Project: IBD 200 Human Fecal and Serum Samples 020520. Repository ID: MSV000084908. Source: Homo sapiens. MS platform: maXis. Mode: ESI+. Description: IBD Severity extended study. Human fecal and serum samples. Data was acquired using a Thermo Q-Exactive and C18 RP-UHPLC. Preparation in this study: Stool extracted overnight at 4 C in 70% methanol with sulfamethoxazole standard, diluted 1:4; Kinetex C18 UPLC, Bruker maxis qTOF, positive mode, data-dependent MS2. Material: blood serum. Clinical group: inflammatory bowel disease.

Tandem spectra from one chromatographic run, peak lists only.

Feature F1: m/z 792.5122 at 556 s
184.0714(100)
185.0748(14)
186.0751(5)
788.6105(8)
789.6199(6)

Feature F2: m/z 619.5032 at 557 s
337.2344(16)
339.2481(100)
340.2529(17)
353.9615(6)
393.9745(6)
413.9829(7)
415.9725(10)
455.9913(11)
475.9893(13)
477.9853(38)
540.0051(83)
541.0056(6)
558.0170(31)
617.4755(47)

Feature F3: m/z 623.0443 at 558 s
339.2478(34)
340.2498(11)
393.9673(23)
413.9754(20)
415.9698(11)
455.9873(21)
475.9943(18)
477.9886(30)
540.0037(100)
541.0117(12)
558.0187(31)
619.4921(42)
620.4933(26)
621.4937(11)

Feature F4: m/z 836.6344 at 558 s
184.0713(100)
185.0734(7)
650.5840(8)
774.5790(7)
775.5287(4)
775.5900(3)
776.5894(3)
832.5900(3)
833.5947(4)
833.6469(13)
834.5908(4)
834.6533(10)

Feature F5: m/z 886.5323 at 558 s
86.0965(8)
133.0842(14)
184.0677(7)
283.0167(30)
283.9966(19)
629.5487(38)
631.5480(9)
645.4785(8)
769.4815(31)
770.4791(16)
808.5906(14)
828.5600(100)
829.5537(36)
830.5609(8)

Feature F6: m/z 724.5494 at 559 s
133.0854(9)
146.9791(13)
184.0705(100)
185.0736(18)
200.1370(11)
361.2737(36)
540.4753(84)
541.4719(23)
542.4700(11)
585.5245(42)
586.5256(14)
664.4673(94)
665.4761(24)
666.4857(15)

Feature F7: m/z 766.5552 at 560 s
89.0575(4)
103.0693(4)
184.0725(100)
185.0728(10)
231.1524(4)
311.8565(5)
386.2744(5)
626.5275(5)
627.5382(8)
665.4694(5)
723.5423(9)
762.5953(19)
763.5992(20)
764.5609(29)

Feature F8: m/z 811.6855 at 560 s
146.9801(4)
184.0714(100)
185.0746(11)
625.5170(4)
749.5107(5)
807.5729(5)
808.5830(11)
809.5842(5)

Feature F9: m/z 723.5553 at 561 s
146.9782(11)
164.0067(7)
184.0713(100)
185.0757(17)
361.2736(19)
540.4725(98)
541.4819(29)
542.4901(13)
585.5263(27)
586.5239(10)
664.4669(82)
665.4659(41)
666.4664(11)
679.4578(8)

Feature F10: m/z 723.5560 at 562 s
86.0952(9)
146.9801(17)
184.0721(45)
279.2635(4)
361.2710(11)
540.4738(87)
541.4733(26)
542.4835(7)
585.5219(15)
586.5366(7)
664.4692(100)
665.4697(30)
666.4752(8)
679.4661(6)

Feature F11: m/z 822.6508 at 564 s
86.0961(3)
184.0713(100)
185.0742(8)
186.0763(5)
206.0489(3)
305.9796(19)
306.9813(3)
645.4883(21)
760.5258(3)
766.5390(4)
769.4771(14)
808.5911(5)
819.5927(3)
820.6130(9)

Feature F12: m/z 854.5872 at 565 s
86.0946(6)
146.9788(10)
184.0717(100)
293.1318(6)
671.5005(6)
672.5170(6)
723.5449(7)
724.5273(7)
737.6038(5)
792.6450(8)
795.4968(12)
796.5142(9)
851.6865(6)
852.6805(7)

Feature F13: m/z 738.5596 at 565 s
89.0585(12)
133.0837(9)
159.1373(9)
184.0720(100)
185.0782(12)
186.1251(8)
361.2696(29)
362.2750(11)
378.2830(9)
556.5132(13)
595.4699(10)
601.5165(10)
681.5060(17)
735.5714(10)

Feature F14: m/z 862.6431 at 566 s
184.0711(16)
252.2711(6)
264.2668(76)
265.2707(16)
282.2775(9)
502.4989(12)
503.5003(9)
520.5087(100)
521.5112(45)
522.5145(10)
605.5454(6)
808.5831(11)
844.6141(18)
845.6212(11)

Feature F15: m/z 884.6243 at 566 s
89.0575(23)
103.0731(31)
133.0846(29)
184.0743(23)
283.0194(52)
305.9806(21)
629.5475(26)
769.4651(20)
770.4937(35)
828.5486(100)
829.5558(97)
880.7131(41)
881.5866(30)
882.4875(24)

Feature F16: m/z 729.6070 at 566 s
133.0858(4)
184.0717(100)
185.0771(5)
337.2712(25)
338.2759(10)
339.2922(17)
390.2763(5)
393.2890(4)
585.5267(18)
586.5275(7)
587.5397(4)
667.4755(6)
668.4912(7)
726.5560(4)

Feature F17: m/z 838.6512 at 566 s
89.0594(5)
146.9790(4)
184.0715(100)
185.0733(13)
652.5428(4)
655.6190(4)
723.5404(6)
776.5955(4)
778.6084(6)
834.6090(7)
835.5973(6)
835.6367(7)
836.5154(5)
836.6206(8)

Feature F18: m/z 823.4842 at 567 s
86.0945(4)
133.0854(5)
146.9780(8)
177.1116(3)
184.0718(100)
185.0710(5)
305.9766(20)
623.5019(4)
645.4846(16)
646.4916(9)
769.4841(22)
821.6382(5)

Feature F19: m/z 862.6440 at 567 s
252.2668(5)
264.2669(76)
265.2706(15)
282.2780(10)
490.4966(4)
502.4974(18)
503.5020(8)
504.5113(4)
520.5087(100)
521.5109(36)
522.5143(7)
682.5594(4)
844.6136(19)
845.6167(10)

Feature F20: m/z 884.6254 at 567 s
133.0824(21)
158.0908(24)
184.0707(34)
283.0112(59)
283.9987(44)
305.9777(21)
365.9170(20)
629.5460(48)
651.5385(21)
745.4871(30)
769.4713(21)
770.4921(25)
828.5551(100)
829.5535(45)

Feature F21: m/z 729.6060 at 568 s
89.0573(7)
184.0708(100)
337.2728(56)
338.2761(19)
339.2865(21)
340.2924(6)
390.2766(8)
391.2725(5)
392.2889(7)
585.5240(18)
586.5294(6)
589.5184(5)
727.5029(5)
729.6041(4)

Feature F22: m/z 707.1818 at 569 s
184.0711(100)
185.0748(11)
186.0749(7)

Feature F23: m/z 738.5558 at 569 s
89.0605(7)
103.0738(13)
131.0830(7)
133.0845(10)
181.0803(8)
184.0710(100)
293.2849(8)
361.2722(51)
362.2755(17)
378.2693(8)
556.5060(11)
601.5184(9)
680.4970(9)
735.5709(20)

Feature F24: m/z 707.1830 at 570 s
184.0715(100)
185.0747(16)
186.0752(7)
355.0721(3)
356.0684(6)
357.0693(5)

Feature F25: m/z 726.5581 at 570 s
146.9802(14)
184.0716(46)
337.2727(100)
338.2751(18)
339.2831(12)
390.2716(25)
540.4764(54)
541.4733(17)
585.5251(28)
664.4683(45)
665.4730(26)
666.4847(10)
723.5429(28)
724.5393(10)

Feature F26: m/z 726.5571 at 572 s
184.0720(76)
337.2713(100)
338.2758(26)
339.2839(13)
390.2769(26)
540.4745(49)
541.4755(17)
585.5193(21)
586.5248(8)
664.4662(39)
665.4753(27)
666.4794(11)
723.5395(29)
724.5508(13)

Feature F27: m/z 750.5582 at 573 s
95.0840(7)
164.0068(5)
184.0706(100)
185.0724(11)
359.2545(18)
361.2710(17)
362.2710(6)
364.2638(9)
387.2883(44)
611.5378(22)
612.5509(14)
705.4806(7)
747.6096(10)
748.5235(6)

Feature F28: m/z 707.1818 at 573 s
184.0709(100)
185.0758(26)
186.0764(5)

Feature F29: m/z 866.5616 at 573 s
146.9777(12)
184.0714(41)
520.5045(10)
605.5596(30)
606.5483(17)
625.5111(11)
723.5494(12)
749.5178(24)
804.5517(14)
805.5554(14)
808.5836(100)
809.5874(44)
810.5973(19)
811.5988(11)

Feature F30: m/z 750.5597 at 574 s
175.1464(4)
184.0716(100)
185.0746(9)
279.2690(4)
359.2567(12)
361.2719(12)
364.2547(7)
387.2872(27)
388.2890(11)
609.5280(5)
611.5387(21)
612.5459(11)
705.4763(5)
748.5253(8)

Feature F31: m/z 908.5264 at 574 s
184.0722(6)
283.0175(11)
290.9966(5)
303.9824(10)
305.9799(100)
306.9822(25)
723.5569(6)
744.4838(7)
770.5148(8)
780.6002(7)
837.6748(6)
904.4735(16)
905.4942(14)
906.4871(8)

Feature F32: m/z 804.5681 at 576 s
86.0944(3)
146.9798(8)
184.0713(100)
185.0753(5)
621.4854(11)
622.4875(5)
625.5154(5)
745.4805(10)
746.4844(5)
749.5109(5)

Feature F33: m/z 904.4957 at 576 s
133.0823(9)
184.0721(28)
191.1255(8)
246.1236(5)
303.9828(10)
305.9791(100)
306.9794(22)
602.2499(9)
802.5408(9)
804.5424(9)
902.5923(9)

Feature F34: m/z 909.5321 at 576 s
133.0857(9)
283.0198(27)
284.0097(8)
286.0042(7)
289.9824(7)
305.9786(100)
306.9822(25)
307.9782(11)
629.5540(9)
651.5287(7)
905.4755(6)
905.5140(8)
906.4805(24)
907.5132(13)

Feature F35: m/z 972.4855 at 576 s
86.0933(8)
184.0709(6)
621.4894(10)
745.4836(16)
746.4644(6)
749.5079(7)
804.5511(100)
805.5599(47)
806.5506(14)
807.5596(5)
808.5884(43)
809.5803(16)
810.5940(8)
830.5602(6)

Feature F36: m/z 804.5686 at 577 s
86.0948(4)
146.9802(12)
184.0714(100)
185.0746(4)
599.5094(3)
621.4853(24)
622.4880(10)
625.5161(4)
745.4774(23)
746.4841(10)
749.5083(6)

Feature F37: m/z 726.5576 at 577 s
146.9817(6)
184.0725(100)
337.2734(82)
338.2748(17)
339.2859(10)
390.2750(11)
391.2818(5)
540.4751(19)
541.4781(7)
585.5305(8)
586.5256(4)
664.4686(15)
665.4645(7)
723.5437(6)

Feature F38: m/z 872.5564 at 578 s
146.9826(13)
184.0714(38)
622.4870(9)
625.5294(10)
745.4746(11)
746.4731(12)
749.5125(9)
750.5204(10)
804.5491(100)
805.5558(53)
806.5595(12)
808.5911(16)
810.6008(9)
869.5546(9)

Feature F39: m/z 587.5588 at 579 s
251.1245(61)
253.1006(78)
337.2362(67)
385.2252(60)
558.0070(93)
585.4219(65)
585.4896(100)

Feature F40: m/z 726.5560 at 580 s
81.0685(5)
184.0717(100)
337.2725(81)
338.2740(17)
339.2775(7)
361.2731(6)
390.2758(13)
540.4756(13)
541.4758(6)
585.5229(6)
589.5217(7)
664.4670(9)
665.4684(7)
723.5347(8)

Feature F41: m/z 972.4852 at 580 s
184.0706(7)
621.4920(9)
622.4739(3)
745.4772(15)
746.4927(5)
804.5502(100)
805.5607(35)
806.5553(16)
808.5835(11)
809.5893(9)

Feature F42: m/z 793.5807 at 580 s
177.1094(4)
184.0719(100)
185.0728(9)
186.0786(6)
651.5358(20)
652.5361(6)
782.5717(22)
783.5763(6)
789.5443(4)
789.6157(42)
790.6208(21)
791.5819(5)
791.6313(6)
793.5867(10)

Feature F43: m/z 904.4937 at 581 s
86.0947(4)
147.0990(5)
184.0729(10)
303.9828(10)
305.9779(100)
306.9814(20)
307.9844(6)
602.2519(18)
604.2371(4)
804.5621(5)
902.4540(4)
902.4951(3)

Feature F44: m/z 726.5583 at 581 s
133.0835(5)
184.0713(100)
185.0739(8)
337.2726(82)
338.2784(9)
339.2851(6)
363.2872(7)
390.2778(11)
540.4671(7)
541.4800(6)
585.5289(9)
664.4667(15)
685.4401(5)
723.5419(9)

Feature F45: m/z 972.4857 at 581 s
86.0967(4)
621.4886(9)
745.4738(15)
746.4829(8)
804.5531(100)
805.5557(53)
806.5595(13)
808.5894(14)
809.5875(4)
810.5880(5)

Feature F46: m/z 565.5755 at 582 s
221.1151(10)
281.2945(24)
282.2784(89)
283.2817(18)
284.2878(7)
299.3021(22)
301.1108(6)
309.3242(13)
310.3087(100)
311.3125(43)
327.3368(26)
562.4281(6)
563.4639(6)

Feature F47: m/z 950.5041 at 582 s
184.0723(98)
185.0782(16)
305.9763(14)
782.5762(100)
783.5729(54)
784.5815(16)
786.5967(14)
804.5487(60)
805.5580(20)
806.5585(16)
808.5844(19)
809.5847(13)
904.4714(19)
905.4802(23)

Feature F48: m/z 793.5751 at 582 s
89.0573(3)
184.0717(100)
185.0770(9)
186.0770(4)
648.5219(3)
651.5341(8)
652.5327(7)
745.4858(5)
782.5705(21)
783.5709(12)
786.5959(3)
789.6153(37)
790.6162(19)

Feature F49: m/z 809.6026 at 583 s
86.0952(3)
146.9794(9)
184.0715(100)
185.0749(6)
622.4892(11)
623.4950(4)
625.5179(5)
746.4811(10)
747.4839(5)
749.5103(6)
805.5570(11)
806.5648(9)
807.5663(4)

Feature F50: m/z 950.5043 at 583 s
184.0714(96)
185.0732(12)
305.9722(9)
745.4874(11)
782.5709(100)
783.5729(41)
784.5744(21)
786.6046(9)
804.5535(72)
805.5516(38)
806.5635(9)
808.5816(28)
809.5852(9)
904.4781(17)

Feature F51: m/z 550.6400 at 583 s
165.0842(100)
220.1111(99)
265.1068(74)
265.1425(78)
307.1445(81)
547.3859(74)

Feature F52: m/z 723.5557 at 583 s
124.9954(5)
184.0718(100)
337.2718(62)
339.2821(5)
361.2681(5)
363.2886(18)
390.2724(18)
503.3461(5)
540.4728(18)
542.4898(5)
585.5258(8)
664.4698(17)
665.4697(13)
685.4279(7)

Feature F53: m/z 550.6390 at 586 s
97.0992(77)
221.1517(75)
253.0980(67)
291.1498(100)
293.1288(76)
298.3503(70)
433.2637(65)
547.3469(68)
548.3799(74)

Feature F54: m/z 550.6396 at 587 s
237.1081(100)
249.1071(36)

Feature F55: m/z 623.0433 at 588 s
236.2409(7)
331.9472(7)
351.9588(8)
393.9684(22)
413.9741(8)
415.9691(11)
455.9831(9)
475.9901(18)
477.9901(30)
478.9865(6)
540.0063(100)
541.0085(8)
558.0193(25)
559.0205(9)

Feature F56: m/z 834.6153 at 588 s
86.0947(6)
146.9781(13)
184.0712(100)
185.0752(13)
648.4980(4)
651.5251(9)
652.5385(3)
771.5005(3)
774.5720(4)
775.5316(11)
778.6144(4)
831.5668(5)
832.5814(9)

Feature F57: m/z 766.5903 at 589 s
121.1019(4)
184.0713(100)
185.0714(7)
341.3033(7)
342.3063(4)
388.2881(3)
433.1458(3)
584.5018(6)
623.5005(11)
624.5065(6)
627.5342(39)
628.5362(27)
710.5284(5)
764.5571(3)

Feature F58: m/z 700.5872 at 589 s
184.0714(97)
252.2668(10)
264.2667(100)
265.2715(21)
282.2780(13)
490.4969(4)
502.4972(7)
503.5011(4)
520.5057(20)
521.5092(8)
682.5621(10)
683.5626(4)

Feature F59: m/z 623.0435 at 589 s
236.2333(8)
289.9383(5)
331.9489(7)
351.9645(5)
393.9700(18)
413.9719(8)
415.9695(8)
416.9574(6)
455.9834(16)
475.9894(15)
477.9860(39)
540.0024(100)
541.0040(11)
558.0181(42)

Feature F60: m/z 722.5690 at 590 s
86.0956(11)
184.0703(100)
185.0734(8)
266.2773(8)
337.2692(22)
338.2742(7)
351.2134(6)
363.2900(16)
364.2901(8)
540.4719(14)
541.4690(6)
665.4709(10)
685.4283(6)
719.5804(7)
